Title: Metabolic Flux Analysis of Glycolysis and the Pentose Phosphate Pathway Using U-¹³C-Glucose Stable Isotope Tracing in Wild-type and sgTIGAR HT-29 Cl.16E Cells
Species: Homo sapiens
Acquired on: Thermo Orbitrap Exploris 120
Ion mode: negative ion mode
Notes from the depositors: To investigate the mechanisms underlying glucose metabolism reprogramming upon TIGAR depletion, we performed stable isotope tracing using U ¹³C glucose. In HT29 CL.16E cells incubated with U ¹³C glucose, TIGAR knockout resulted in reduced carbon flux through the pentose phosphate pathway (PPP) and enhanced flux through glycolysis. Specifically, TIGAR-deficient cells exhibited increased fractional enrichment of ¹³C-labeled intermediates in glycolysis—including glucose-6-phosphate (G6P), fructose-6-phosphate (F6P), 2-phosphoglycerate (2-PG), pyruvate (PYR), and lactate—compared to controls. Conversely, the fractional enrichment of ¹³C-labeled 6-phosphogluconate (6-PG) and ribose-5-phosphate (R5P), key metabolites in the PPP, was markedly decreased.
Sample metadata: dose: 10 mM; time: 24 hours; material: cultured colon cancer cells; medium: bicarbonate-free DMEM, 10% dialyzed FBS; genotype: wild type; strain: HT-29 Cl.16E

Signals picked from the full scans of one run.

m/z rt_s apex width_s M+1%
925.1621 307 3.9e5 2 29
691.1342 307 3.5e5 2 15
770.1272 307 3.4e5 2 26
195.0510 307 3.0e5 4 -
666.1424 307 2.7e5 2 21
236.0305 307 2.7e5 3 -
903.1807 307 2.4e5 2 -
429.1043 307 2.2e5 2 -
928.1721 307 2.1e5 2 26
435.1732 307 2.0e5 2 -
156.0059 307 2.0e5 2 -
568.2051 307 1.5e6 3 10
779.3112 307 1.4e6 2 12
759.2440 307 8.9e5 2 36
302.0363 307 5.9e5 3 9
771.2843 307 5.4e5 2 21
777.3045 307 4.2e5 2 74
272.0072 307 2.8e5 4 -
88.0404 307 2.6e5 16 -
619.2241 307 2.2e5 2 -
556.1646 307 2.1e5 2 -
201.0711 308 1.4e6 4 4
202.0788 308 9.7e5 2 13
203.0866 308 6.1e5 2 -
536.0640 308 2.5e5 2 -
473.0683 308 2.3e5 2 16
779.0988 308 2.0e5 3 24
627.2510 308 6.9e5 2 -
607.1840 308 4.8e5 2 18
324.0936 308 3.4e5 2 12
542.0608 308 3.3e5 4 23
118.0510 308 3.0e5 2 -
459.1944 308 2.3e5 3 -
625.2442 308 2.3e5 2 45
624.0640 308 2.2e5 4 23
389.1258 308 4.1e5 2 -
416.1448 309 9.1e5 3 -
146.9660 309 1.9e6 3 -
143.9915 310 6.9e5 5 3
387.0262 310 5.3e5 10 -
469.0292 310 2.9e5 10 15
92.0345 311 3.7e5 2 -
116.9725 311 3.4e5 11 -
551.0323 311 2.4e5 6 -
345.0155 311 2.0e5 10 10
574.9936 311 2.2e5 9 18
656.9967 311 2.0e5 5 19
116.9286 311 8.5e5 8 -
146.9660 311 2.0e6 4 -
410.9874 311 2.9e5 10 16
201.0255 312 1.3e6 8 -
305.0231 312 7.0e5 11 10
92.0345 312 3.0e5 1 -
91.0505 312 5.5e5 5 -
217.0030 312 5.4e5 68 -
78.9590 312 3.4e5 3 -
114.0561 312 2.5e5 4 -
447.0342 312 2.3e5 13 -
119.9470 312 2.1e5 11 -
143.9915 313 6.3e5 6 -
92.0345 314 3.3e5 1 -
351.0726 314 7.2e5 3 -
352.0759 314 6.1e5 3 -
353.0793 314 4.4e5 3 -
354.0827 314 2.3e5 3 -
194.9059 314 1.2e6 10 -
346.0558 314 4.3e5 3 12
195.9058 314 2.0e5 9 -
110.9853 315 3.4e5 3 -
296.9734 315 2.4e5 4 -
78.9591 315 1.3e6 4 -
308.0834 315 2.3e5 5 -
276.1024 315 2.0e5 4 -
165.0590 316 2.3e5 3 -
167.0657 316 5.9e5 3 -
161.0456 316 5.4e5 3 9
146.9660 316 1.9e6 5 -
674.1512 316 6.2e5 2 67
669.1345 316 4.1e5 2 23
201.0255 317 1.4e6 2 -
201.0255 318 1.3e6 1 -
321.1304 319 2.5e5 4 18
694.1174 319 6.9e5 2 -
654.0728 319 3.7e5 2 68
572.0694 319 6.5e5 3 -
695.1208 319 5.0e5 3 58
573.0728 319 4.5e5 3 -
754.1388 319 4.4e5 3 72
567.0525 319 4.4e5 3 17
544.0673 319 3.2e5 3 -
649.0559 319 2.6e5 2 27
734.1103 319 2.0e5 2 70
540.0539 320 1.7e6 3 17
549.0841 320 9.6e5 3 -
662.1019 320 8.4e5 3 25
671.1321 320 5.6e5 3 -
689.1007 320 4.9e5 2 27
548.0807 320 3.7e5 3 -
670.1288 320 2.9e5 2 -
749.1220 320 2.8e5 2 32
574.0760 320 2.8e5 2 48
74.6821 320 2.7e5 2 -
74.7936 320 2.0e5 2 -
666.1154 320 2.0e5 2 -
318.0766 320 6.2e5 3 19
323.0934 320 3.7e5 4 35
320.0833 320 3.5e5 4 -
158.9391 320 2.2e5 5 -
236.0402 320 6.5e5 2 -
100.9336 320 6.3e5 1 -
187.9840 320 6.0e5 1 -
136.0243 320 5.4e5 2 -
235.0369 320 4.0e5 2 -
231.0235 320 2.1e5 2 -
103.0594 321 1.1e6 1 -
173.0445 321 9.9e5 1 -
527.0002 321 5.2e5 23 -
135.0210 321 5.1e5 5 -
528.0037 321 4.1e5 21 -
197.0397 321 3.7e5 1 -
170.0572 321 3.5e5 5 -
322.0901 321 3.1e5 3 -
669.1241 321 3.0e5 2 -
186.9806 321 3.0e5 1 -
314.1189 321 1.7e6 2 9
308.0987 321 6.8e5 2 16
846.1873 321 6.5e5 2 57
868.1692 321 4.7e5 2 64
296.1083 321 4.2e5 2 -
824.2052 321 3.2e5 2 -
863.1519 321 3.1e5 2 40
844.1801 321 3.0e5 2 -
255.0477 321 2.7e5 4 -
421.1577 321 2.4e5 2 -
823.2020 321 2.4e5 2 -
104.0627 321 1.9e6 1 -
306.0766 321 6.6e5 4 18
841.1708 321 5.5e5 2 47
845.1840 321 4.8e5 2 -
116.0255 321 3.3e5 3 -
867.1656 321 3.1e5 2 -
840.1674 321 2.2e5 2 -
113.0155 321 9.4e5 3 -
249.9846 321 3.1e5 3 -
521.9834 321 2.9e5 22 -
137.0277 321 2.8e5 5 -
203.0197 321 2.6e5 3 -
819.1885 321 2.4e5 2 -
232.9774 321 2.4e5 2 -
235.1120 321 2.3e5 2 -
641.0905 321 2.1e5 67 -
362.0670 321 2.0e5 2 -
111.0088 322 1.9e6 2 -
173.0445 322 1.8e6 2 -
200.9863 322 1.5e6 2 -
196.0364 322 1.5e6 2 -
321.1012 322 1.3e6 2 -
319.0944 322 1.2e6 2 -
172.0412 322 9.5e5 3 -
231.0986 322 7.9e5 2 -
197.0398 322 7.5e5 3 -
344.0863 322 7.2e5 2 -
369.0784 322 6.9e5 2 -
186.9808 322 6.7e5 2 -
345.0896 322 6.5e5 2 -
114.0188 322 6.4e5 3 -
170.0345 322 6.4e5 2 -
169.9736 322 5.9e5 2 -
183.9707 322 5.8e5 3 20
185.9774 322 5.2e5 3 -
317.0878 322 4.6e5 2 -
341.0762 322 4.5e5 2 -
152.0597 322 4.3e5 2 -
318.0910 322 4.3e5 2 -
195.0510 322 3.8e5 5 -
540.1200 322 3.2e5 2 -
87.0087 322 3.1e5 4 -
234.1087 322 3.0e5 2 -
156.9965 322 2.7e5 1 -
538.1135 322 2.7e5 2 -
189.0041 322 2.6e5 2 -
537.1102 322 2.3e5 2 -
247.9778 322 2.3e5 2 -
188.9843 322 2.2e5 3 -
265.1479 322 2.1e5 2 -
89.0429 322 2.0e5 2 -
100.9336 322 2.0e6 3 -
203.0866 322 1.6e6 2 -
346.0930 322 1.0e6 2 -
342.0796 322 9.0e5 2 -
347.0964 322 8.9e5 2 -
368.0750 322 8.5e5 2 -
365.0649 322 4.2e5 2 -
90.0470 322 4.2e5 2 -
343.0830 322 4.1e5 2 -
223.0837 322 4.0e5 1 -
114.0561 322 3.8e5 29 -
152.0635 322 3.6e5 2 -
315.0810 322 3.1e5 2 -
363.0582 322 2.7e5 2 -
542.1269 322 2.5e5 2 -
385.0524 322 2.3e5 2 -
536.1070 322 2.1e5 2 -
231.9740 322 2.0e5 3 -
119.0171 322 1.1e6 1 -
112.0122 322 8.3e5 4 -
168.0278 322 6.9e5 3 -
364.0616 322 6.4e5 2 -
367.0716 322 5.0e5 2 -
366.0683 322 4.9e5 2 -
447.0900 322 4.5e5 2 -
73.0206 322 4.3e5 2 -
171.0379 322 4.3e5 3 -
541.1237 322 3.1e5 2 -
469.0719 322 2.7e5 2 -
446.0866 322 2.6e5 1 -
247.1041 322 2.5e5 1 -
539.1167 322 2.3e5 2 -
340.0849 322 2.3e5 2 -
406.5656 322 2.2e5 2 -
379.1357 322 2.2e5 2 -
239.0773 322 2.2e5 2 -
408.5722 322 2.1e5 3 -
174.9884 322 2.0e5 2 -
380.0355 322 2.0e5 1 -
226.0939 322 2.1e6 2 -
195.0331 322 1.8e6 4 -
173.0091 322 1.8e6 1 -
407.0673 322 6.5e5 3 -
115.0222 322 6.3e5 4 -
221.0771 322 6.2e5 3 -
250.9879 322 5.7e5 3 -
210.0714 322 5.1e5 1 -
372.9633 322 4.3e5 2 -
211.0748 322 3.8e5 2 -
175.0159 322 2.9e5 4 -
218.0670 322 2.8e5 3 -
204.0514 322 2.8e5 2 -
209.0682 322 2.7e5 1 -
129.0194 322 2.6e5 4 -
476.1392 322 2.5e5 2 -
203.0561 322 2.5e5 3 -
309.0922 323 1.5e6 2 -
225.0905 323 1.3e6 2 -
308.0888 323 9.9e5 2 -
310.0956 323 8.7e5 2 -
74.0239 323 8.1e5 3 -
223.0838 323 7.5e5 1 -
305.0788 323 7.2e5 2 -
306.0821 323 7.2e5 2 -
307.0855 323 6.2e5 2 -
224.0871 323 5.4e5 2 -
92.0345 323 5.3e5 12 -
71.0139 323 4.1e5 4 -
304.0754 323 3.5e5 2 -
207.0614 323 2.9e5 2 -
329.0674 323 2.0e5 2 -
118.0138 323 1.5e6 2 -
119.0171 323 1.4e6 1 -
115.0037 323 1.1e6 3 11
89.0437 323 7.7e5 2 -
117.0104 323 6.6e5 2 -
408.0707 323 4.8e5 2 30
154.9986 323 4.3e5 2 -
118.0331 323 4.1e5 2 -
117.0298 323 3.8e5 2 -
331.0742 323 3.7e5 2 -
352.0526 323 3.6e5 2 -
815.1417 323 3.0e5 3 -
404.5589 323 2.6e5 4 -
85.0295 323 2.6e5 4 -
350.0458 323 2.5e5 2 -
328.0641 323 2.3e5 2 -
99.9258 323 2.2e5 5 -
332.0775 323 2.2e5 2 -
327.0607 323 2.1e5 2 -
115.9207 323 5.0e5 3 -
353.0561 323 3.9e5 2 -
145.9826 323 3.0e5 2 -
330.0708 323 3.0e5 2 -
354.0593 323 2.4e5 2 -
349.0425 323 2.3e5 2 -
287.0497 323 2.3e5 2 -
294.0732 324 1.6e6 2 -
293.0699 324 1.3e6 2 -
291.0631 324 1.1e6 2 -
295.0766 324 8.6e5 2 -
290.0598 324 8.3e5 2 -
292.0665 324 6.4e5 2 -
407.5690 324 5.5e5 3 -
289.0565 324 3.8e5 2 -
127.9720 324 3.3e5 2 -
316.0552 324 2.7e5 2 -
337.0338 324 2.6e5 2 -
335.0270 324 2.2e5 2 -
239.0253 324 3.4e5 3 -
338.0371 324 3.2e5 2 -
219.0145 324 2.3e5 2 -
116.9286 324 6.1e5 6 -
220.0179 324 6.0e5 2 -
240.0287 324 3.1e5 4 -
157.0222 324 2.3e5 3 -
158.0256 324 2.2e5 3 -
272.0541 324 2.0e5 2 -
134.8947 325 6.6e5 14 -
221.0212 325 5.7e5 2 -
217.0078 325 2.5e5 2 -
265.0331 325 1.0e6 4 -
307.1147 325 1.0e6 3 17
146.9660 325 7.8e5 1 -
280.1038 325 2.8e5 3 15
331.0555 325 6.1e5 2 -
653.2749 325 3.4e5 3 -
654.2782 325 3.4e5 3 -
328.0455 325 2.8e5 3 -
655.2816 326 1.5e6 3 -
644.2447 326 6.1e5 3 14
647.2547 326 4.4e5 3 14
330.0522 326 4.3e5 3 -
357.1038 326 4.2e5 3 14
154.0622 326 6.4e5 6 8
239.0398 326 2.7e5 9 -
310.0770 326 3.8e5 3 10
116.9725 327 2.2e5 3 -
243.0623 328 2.6e5 2 13
257.0779 328 2.0e5 2 12
116.9286 328 7.5e5 5 -
199.0555 328 5.7e5 9 -
284.0332 328 2.3e5 5 -
116.9725 329 2.5e5 2 -
194.9058 329 1.1e6 8 -
334.1257 329 3.8e5 4 16
78.9590 330 2.7e5 3 -
223.0200 330 2.9e5 8 -
143.9915 330 5.9e5 5 -
116.9286 331 8.0e5 5 -
305.0231 331 4.3e5 8 11
146.9660 331 2.1e6 8 -
116.9725 331 2.9e5 2 -
387.0262 331 3.2e5 8 -
145.0507 332 3.1e5 2 -
88.0404 332 2.5e5 4 -
201.0255 332 1.4e6 11 -
176.0475 332 4.0e5 2 -
194.9059 332 1.2e6 4 -
174.0408 332 7.6e5 2 8
179.0577 332 4.1e5 2 -
180.0609 332 3.8e5 2 -
178.0542 332 3.0e5 2 -
75.0362 333 7.7e5 1 -
88.0404 333 2.4e5 2 -
103.0222 333 4.6e5 1 -
203.0231 333 2.4e5 15 -
202.0263 333 2.0e5 18 -
99.0088 334 4.2e5 2 -
171.0064 334 2.8e5 1 -
120.0294 334 1.8e6 2 -
119.0261 334 1.6e6 2 -
75.0362 334 1.1e6 2 -
174.0164 334 6.7e5 3 -
74.0329 334 5.6e5 2 -
171.0064 334 4.3e5 1 -
191.0195 334 3.6e5 1 -
258.0384 334 3.3e5 2 -
352.0566 335 1.6e6 2 13
343.0911 335 5.7e5 1 -
748.0951 335 3.0e5 4 -
261.0485 335 2.7e5 2 -
193.0264 335 1.7e6 1 21
96.9696 335 1.6e6 1 -
111.0088 335 7.7e5 2 -
91.0505 335 6.0e5 15 -
273.9418 335 4.0e5 2 -
197.0399 335 3.2e5 3 -
136.8917 335 2.7e5 4 -
78.9590 335 1.1e6 2 -
234.0286 335 7.5e5 2 -
229.0119 335 4.0e5 2 -
643.6080 335 3.1e5 2 -
216.0181 335 2.4e5 2 -
641.6015 335 2.2e5 2 -
333.9539 335 2.1e5 2 -
661.0760 335 2.1e5 2 52
328.9371 335 2.1e5 1 -
745.0849 335 2.0e5 4 75
642.1032 335 1.8e6 2 -
636.0829 335 1.8e6 2 16
610.0873 335 8.0e5 1 -
310.0587 335 7.8e5 2 -
635.0795 335 7.1e5 2 -
507.0906 335 7.1e5 2 -
639.0932 335 5.8e5 2 53
633.0731 335 4.2e5 2 -
642.6049 335 4.0e5 2 -
114.0301 335 3.7e5 2 -
628.0560 335 3.7e5 2 -
699.1012 335 3.6e5 1 -
130.0874 335 3.3e5 3 -
720.0447 335 3.2e5 1 -
224.0235 335 3.0e5 2 -
